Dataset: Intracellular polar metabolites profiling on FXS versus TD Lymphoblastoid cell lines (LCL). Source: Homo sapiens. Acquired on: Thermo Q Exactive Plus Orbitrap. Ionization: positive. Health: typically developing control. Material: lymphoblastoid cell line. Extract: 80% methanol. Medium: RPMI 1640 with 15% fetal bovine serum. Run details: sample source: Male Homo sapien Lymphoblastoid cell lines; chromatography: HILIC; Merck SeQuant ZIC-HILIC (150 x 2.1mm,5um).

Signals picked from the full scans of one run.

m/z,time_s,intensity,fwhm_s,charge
225.196,177,3.8e4,26,-
398.266,178,2.3e5,26,-
202.107,178,9.9e4,27,-
162.113,178,5.3e4,67,-
240.193,178,4.6e4,20,-
235.169,178,4.2e4,22,-
432.280,180,5.1e4,22,-
297.243,180,4.4e4,7,-
193.144,180,4.4e4,12,-
658.510,180,3.5e4,12,-
82.066,180,3.1e4,9,-
105.954,181,5.9e4,10,-
556.442,181,5.1e4,19,-
200.237,181,4.4e4,9,-
168.102,181,3.6e4,9,-
72.045,181,3.2e4,14,-
399.270,182,4.9e4,22,-
174.055,182,3.8e4,17,-
208.154,184,3.2e5,22,-
144.066,184,1.2e5,35,-
163.075,184,8.5e4,97,-
206.147,184,5.3e4,38,-
383.217,184,5.2e4,95,-
284.295,184,5.2e4,78,-
253.180,184,4.7e4,38,-
101.060,184,4.5e4,19,-
314.163,184,4.2e4,10,-
192.069,185,1.8e5,16,-
89.071,185,1.2e5,16,-
133.097,185,9.9e4,13,-
132.121,185,4.4e4,65,-
73.077,187,3.1e5,27,-
84.081,187,1.5e5,39,-
87.094,187,7.5e4,17,-
156.158,187,6.5e4,58,-
174.149,187,5.6e4,77,-
153.091,187,4.8e4,45,-
167.154,187,4.5e4,12,-
183.102,187,4.3e4,13,-
246.243,187,3.8e4,28,-
279.101,187,3.0e4,14,-
275.146,188,2.7e5,23,-
261.131,188,1.3e5,41,-
190.050,188,1.1e5,35,-
284.331,188,8.2e4,33,-
306.307,188,7.7e4,23,-
330.315,188,7.0e4,10,-
355.063,188,6.9e4,12,-
291.167,188,6.7e4,28,-
190.159,188,6.0e4,42,-
104.118,188,6.0e4,14,-
232.170,188,6.0e4,39,-
277.105,188,5.8e4,12,-
128.107,188,5.7e4,98,-
185.111,188,5.6e4,25,-
133.076,188,4.5e4,42,-
154.134,188,4.4e4,12,-
233.078,188,4.2e4,13,-
124.053,190,1.2e5,9,-
164.082,190,7.7e4,19,-
79.022,190,7.3e4,17,-
348.326,190,4.2e4,30,-
131.082,190,3.9e4,23,-
204.138,190,3.7e4,52,-
139.112,190,3.4e4,26,-
212.084,190,3.1e4,13,-
114.055,191,4.8e4,68,-
87.056,191,3.3e4,9,-
314.181,193,1.4e5,46,-
364.296,193,8.2e4,22,-
140.071,193,3.7e4,28,-
392.287,193,3.4e4,19,-
121.101,193,3.0e4,16,-
145.986,194,2.3e5,49,-
147.984,194,1.0e5,32,-
166.086,194,1.0e5,35,-
103.956,194,9.6e4,36,-
115.087,194,8.7e4,105,-
112.076,194,7.4e4,68,-
125.082,194,4.8e4,32,-
212.165,194,3.2e4,28,-
213.094,194,2.9e4,12,-
167.093,195,3.0e5,16,-
176.165,195,2.8e5,22,-
97.040,195,1.5e5,13,-
84.045,195,1.3e5,127,-
284.198,195,1.1e5,30,-
297.154,195,5.9e4,36,-
141.102,195,5.8e4,90,-
100.051,195,4.9e4,68,-
360.201,195,4.8e4,19,-
82.066,195,4.2e4,7,-
170.154,195,2.8e4,13,-
74.072,197,3.5e5,9,-
110.072,197,1.1e5,69,-
127.087,197,8.5e4,71,-
208.170,197,7.7e4,97,-
210.149,197,6.0e4,25,-
176.143,197,6.0e4,97,-
220.133,197,5.8e4,91,-
128.144,197,5.2e4,91,-
184.097,197,4.5e4,25,-
218.175,197,4.3e4,33,-
140.143,197,3.9e4,19,-
194.154,197,3.7e4,12,-
152.082,197,3.2e4,23,-
210.197,198,1.8e5,80,-
176.092,198,4.7e4,13,-
337.126,198,4.2e4,20,-
229.118,198,4.2e4,13,-
212.149,198,3.3e4,13,-
314.269,200,4.8e4,87,-
147.055,200,4.2e4,30,-
212.106,200,4.0e4,20,-
182.118,200,3.0e4,10,-
190.123,200,2.7e4,20,-
170.093,201,2.7e5,14,-
148.043,201,2.5e5,10,-
380.256,201,1.1e5,17,-
233.186,201,8.8e4,29,-
126.066,201,5.6e4,59,-
167.082,201,5.4e4,10,-
173.165,201,4.2e4,48,-
137.071,201,4.0e4,39,-
188.128,203,2.5e5,32,-
144.928,203,1.5e5,81,-
142.123,203,1.4e5,38,-
124.112,203,7.2e4,51,-
152.107,203,7.1e4,71,-
178.036,203,4.6e4,74,-
245.149,203,4.3e4,33,-
104.118,203,3.9e4,13,-
137.107,203,3.2e4,6,-
105.074,203,3.1e4,20,-
148.097,204,3.8e5,20,-
246.170,204,2.3e5,25,-
382.253,204,5.1e4,10,-
149.071,204,4.3e4,28,-
250.093,204,4.3e4,13,-
193.109,204,4.2e4,14,-
238.165,204,2.8e4,6,-
176.038,206,7.4e4,22,-
125.096,206,5.3e4,33,-
222.112,206,5.0e4,32,-
436.342,206,4.4e4,30,-
229.105,206,4.3e4,14,-
196.133,206,4.1e4,17,-
235.169,206,4.0e4,14,-
131.090,206,3.3e4,12,-
225.196,206,3.3e4,13,-
302.284,206,2.6e4,9,-
405.199,206,2.6e4,7,-
129.066,207,1.2e5,14,-
378.321,207,9.7e4,25,-
142.159,207,7.9e4,80,-
570.457,207,7.3e4,88,-
171.121,207,5.8e4,32,-
160.043,207,4.3e4,17,-
216.123,207,3.0e4,9,-
550.628,207,2.9e4,12,-
81.070,207,2.8e4,13,-
183.102,207,2.7e4,10,-
253.128,209,1.8e5,30,-
614.484,209,5.1e4,43,-
161.092,209,5.0e4,16,-
154.134,209,4.3e4,29,-
206.154,209,3.9e4,30,-
82.066,209,3.2e4,28,-
140.143,209,3.1e4,13,-
182.085,209,2.9e4,6,-
157.170,210,3.0e5,46,-
306.281,210,5.6e4,9,-
154.086,210,4.3e4,41,-
147.076,210,4.1e4,12,-
138.066,210,3.8e4,48,-
132.089,210,3.4e4,7,-
270.155,211,1.7e5,32,-
202.082,211,3.5e4,19,-
206.067,213,4.6e4,33,-
269.211,213,4.5e4,10,-
94.046,213,4.4e4,9,-
212.033,213,3.6e4,22,-
139.050,214,3.9e5,7,1
126.103,214,3.5e4,13,-
76.565,214,3.1e4,7,-
236.073,216,4.9e4,46,-
304.248,216,4.0e4,32,-
168.946,216,3.6e4,7,-
224.165,216,3.4e4,10,-
217.159,216,3.4e4,13,-
876.799,216,2.8e4,17,-
106.087,217,1.7e5,22,-
96.081,217,6.9e4,184,-
132.066,217,4.3e4,39,-
106.053,217,3.6e4,12,-
166.065,217,3.0e4,23,-
121.040,219,4.4e5,16,-
139.050,219,4.3e5,6,1
148.097,219,4.1e5,19,-
172.146,219,4.0e4,14,-
134.081,220,2.7e5,16,-
126.055,220,1.4e5,265,-
134.060,220,8.8e4,16,-
78.956,220,5.4e4,35,-
171.138,220,4.2e4,61,-
103.076,222,4.2e5,20,-
176.165,222,2.4e5,19,-
206.025,222,2.1e5,27,-
103.095,222,1.6e5,32,-
368.425,222,1.4e5,50,-
200.143,222,1.1e5,32,-
247.094,222,1.0e5,20,-
141.139,222,9.1e4,32,-
123.092,222,8.8e4,20,-
512.416,222,7.6e4,32,-
154.053,222,7.0e4,12,-
273.167,222,7.0e4,25,-
496.421,222,6.9e4,81,-
262.113,222,6.8e4,10,-
150.078,222,6.6e4,39,-
232.191,222,6.4e4,13,-
210.142,222,6.3e4,17,-
540.447,222,6.3e4,81,-
133.076,222,5.7e4,17,-
162.091,222,5.5e4,16,-
139.087,222,5.3e4,38,-
330.315,222,5.3e4,35,-
162.128,222,5.0e4,20,-
229.105,222,4.9e4,14,-
137.107,222,4.8e4,14,-
283.175,222,4.6e4,14,-
213.139,222,4.4e4,46,-
320.295,222,4.4e4,14,-
112.040,222,4.2e4,17,-
102.055,222,3.9e4,22,-
224.128,222,3.9e4,22,-
140.126,222,3.2e4,13,-
128.954,223,4.0e5,64,-
75.100,223,1.8e5,114,-
217.105,223,1.7e5,55,-
186.222,223,9.7e4,101,-
279.093,223,9.7e4,23,-
173.078,223,7.0e4,30,-
204.123,223,6.7e4,41,-
157.134,223,4.6e4,29,-
161.111,223,4.0e4,29,-
327.381,223,3.7e4,29,-
187.094,223,3.2e4,7,-
270.191,224,1.0e5,35,-
86.094,224,8.6e4,14,-
164.107,224,8.1e4,33,-
291.120,224,6.9e4,26,-
234.185,224,6.1e4,87,-
87.094,224,5.9e4,30,-
229.170,224,5.1e4,28,-
233.915,224,5.1e4,25,-
220.040,224,5.0e4,25,-
242.185,224,4.7e4,17,-
113.060,224,3.8e4,46,-
153.102,224,3.3e4,19,-
267.180,226,4.0e5,20,1
342.336,226,3.8e5,10,-
103.956,226,1.7e5,12,-
105.954,226,1.0e5,17,-
253.164,226,9.0e4,27,-
282.191,226,7.5e4,20,-
145.979,226,6.8e4,13,-
213.160,226,6.6e4,97,-
186.008,226,5.4e4,84,-
233.078,226,5.2e4,9,-
203.223,226,5.1e4,58,-
136.076,226,4.3e4,45,-
244.190,226,4.2e4,12,-
151.058,226,3.0e4,12,-
151.087,226,3.0e4,6,-
284.198,227,1.2e5,26,-
229.155,227,6.5e4,20,-
153.074,227,4.6e4,16,-
325.233,227,4.6e4,10,-
206.117,227,4.5e4,16,-
201.164,227,4.5e4,29,-
584.473,227,4.3e4,26,-
113.071,229,1.2e5,26,-
194.154,229,3.3e4,19,-
144.138,230,5.2e4,81,-
392.287,230,3.8e4,23,-
89.108,230,3.4e4,26,-
240.102,230,3.1e4,13,-
150.055,232,3.1e5,16,-
104.111,232,1.6e5,29,-
136.112,232,1.3e5,55,-
114.128,232,8.3e4,65,-
206.147,232,4.5e4,28,-
283.103,232,4.4e4,13,-
556.442,232,4.4e4,55,-
105.045,232,4.0e4,62,-
139.112,232,3.8e4,35,-
242.113,232,3.5e4,13,-
261.121,232,3.4e4,20,-
203.062,232,3.1e4,16,-
97.076,233,4.2e5,40,-
74.072,233,3.6e5,19,-
104.104,233,2.5e5,14,-
129.139,233,2.3e5,40,-
87.092,233,2.0e5,46,-
85.077,233,1.7e5,30,-
116.107,233,1.3e5,143,-
119.090,233,1.3e5,49,-
105.104,233,1.1e5,26,-
482.405,233,9.0e4,37,-
106.112,233,7.9e4,12,-
277.105,233,6.9e4,27,-
182.085,233,5.9e4,20,-
290.074,233,5.4e4,27,-
328.233,233,4.9e4,23,-
160.901,233,4.7e4,12,-
167.082,233,4.7e4,23,-
232.124,233,4.6e4,9,-
600.468,233,4.4e4,10,-
110.097,233,4.0e4,36,-
409.183,233,3.9e4,10,-
198.080,233,3.7e4,10,-
113.108,235,4.0e5,167,-
158.096,235,3.7e5,135,1
250.051,235,2.6e5,67,-
172.112,235,1.3e5,87,-
224.157,235,1.1e5,27,-
151.061,235,8.8e4,19,-
146.081,235,8.6e4,82,-
428.275,235,8.0e4,93,-
202.199,235,6.4e4,20,-
163.097,235,5.4e4,17,-
213.123,235,4.9e4,38,-
239.128,235,4.9e4,33,-
226.123,235,3.7e4,12,-
101.071,236,6.4e4,95,-
235.080,236,6.2e4,61,-
269.210,236,4.6e4,19,-
170.154,236,4.2e4,17,-
164.070,236,3.6e4,13,-
284.961,236,3.5e4,10,-
209.102,237,3.9e5,23,-
132.102,237,3.8e5,50,-
277.199,237,8.9e4,101,-
226.128,237,8.1e4,22,-
284.197,239,1.2e5,13,-
156.102,239,8.8e4,25,-
122.072,239,7.6e4,100,-
455.185,240,1.7e5,9,-
158.081,240,7.2e4,38,-
128.082,240,6.8e4,72,-
176.092,240,6.2e4,30,-
416.373,240,6.0e4,91,-
344.228,240,4.8e4,13,-
167.118,240,4.4e4,25,-
147.055,240,3.6e4,17,-
93.070,240,3.0e4,7,-
169.134,242,1.8e5,53,-
183.186,242,7.8e4,13,-
152.117,242,6.1e4,16,-
164.092,242,4.1e4,13,-
261.131,243,1.5e5,36,-
107.061,243,1.4e5,30,-
108.081,243,1.4e5,50,-
197.165,243,1.1e5,50,-
99.056,243,9.1e4,104,-
112.095,243,8.9e4,7,-
138.055,243,8.3e4,85,-
254.160,243,7.0e4,29,-
104.114,243,6.8e4,14,-
147.080,243,6.5e4,32,-
91.030,243,6.3e4,45,-
270.315,243,6.1e4,16,-
170.096,243,6.0e4,30,-
185.111,243,5.8e4,27,-
146.154,243,5.4e4,74,-
141.066,243,5.4e4,77,-
114.055,243,4.8e4,16,-
104.117,243,4.7e4,14,-
198.149,243,3.8e4,9,-
676.293,245,2.0e5,13,1
489.212,245,9.6e4,11,-
136.087,245,8.1e4,10,-
246.243,245,6.2e4,26,-
274.237,246,1.1e5,13,-
438.379,246,7.8e4,94,-
185.128,246,5.6e4,68,-
221.186,248,1.7e5,10,-
708.297,248,1.3e5,11,-
140.068,248,1.0e5,12,-
219.174,248,6.7e4,9,-
910.423,249,3.9e5,26,-
83.085,249,2.1e5,6,-
100.824,249,1.6e5,10,-
73.814,250,2.5e5,9,-
222.007,250,2.0e5,16,-
99.092,250,1.8e5,39,-
222.066,250,1.7e5,11,-
309.184,250,1.6e5,29,-
886.444,250,1.3e5,18,-
